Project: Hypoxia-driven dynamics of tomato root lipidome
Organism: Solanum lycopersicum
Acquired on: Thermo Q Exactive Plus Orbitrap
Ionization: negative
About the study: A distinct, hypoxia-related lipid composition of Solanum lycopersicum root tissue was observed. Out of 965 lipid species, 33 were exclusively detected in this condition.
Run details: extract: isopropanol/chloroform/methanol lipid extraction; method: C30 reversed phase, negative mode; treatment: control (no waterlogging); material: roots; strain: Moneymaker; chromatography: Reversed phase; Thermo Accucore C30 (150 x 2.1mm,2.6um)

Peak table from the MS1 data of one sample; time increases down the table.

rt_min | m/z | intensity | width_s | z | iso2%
39.72 | 130.9278 | 3.9e5 | 27 | - | -
39.72 | 115.9596 | 1.6e5 | 70 | 1 | -
39.78 | 134.9206 | 2.4e5 | 55 | - | -
39.80 | 117.9238 | 2.2e5 | 69 | - | -
39.80 | 144.9175 | 9.3e4 | 11 | - | -
39.91 | 193.9309 | 1.0e5 | 19 | - | -
39.96 | 127.0389 | 1.0e5 | 74 | - | -
40.04 | 130.9278 | 3.6e5 | 13 | - | -
40.07 | 144.9165 | 1.2e5 | 22 | - | -
40.10 | 101.9227 | 1.2e5 | 8 | - | -
40.12 | 176.9125 | 1.2e5 | 6 | - | -
40.12 | 193.9308 | 8.0e4 | 12 | - | -
40.15 | 115.9606 | 1.3e5 | 14 | - | -
40.15 | 144.9799 | 9.2e4 | 9 | - | -
40.17 | 134.8936 | 6.7e5 | 6 | - | -
40.20 | 100.9245 | 4.0e5 | 6 | - | -
40.20 | 115.8796 | 1.4e5 | 28 | - | -
40.27 | 130.9277 | 3.5e5 | 8 | - | -
40.43 | 130.9277 | 3.6e5 | 9 | - | -
40.43 | 144.9168 | 1.2e5 | 25 | - | -
40.51 | 176.9124 | 1.1e5 | 11 | - | -
40.56 | 144.9168 | 1.1e5 | 22 | - | -
40.59 | 115.9153 | 1.4e5 | 63 | - | -
40.67 | 113.0231 | 1.6e5 | 10 | - | -
40.69 | 118.9229 | 7.6e5 | 9 | - | -
40.85 | 197.8073 | 3.9e5 | 11 | - | -
40.85 | 195.8102 | 2.8e5 | 11 | - | -
40.85 | 199.8044 | 2.0e5 | 11 | - | -
40.85 | 321.8142 | 1.9e5 | 11 | - | -
40.85 | 319.8171 | 1.7e5 | 14 | - | -
40.85 | 134.8957 | 7.4e4 | 8 | - | -
40.88 | 168.8353 | 1.0e5 | 14 | - | -
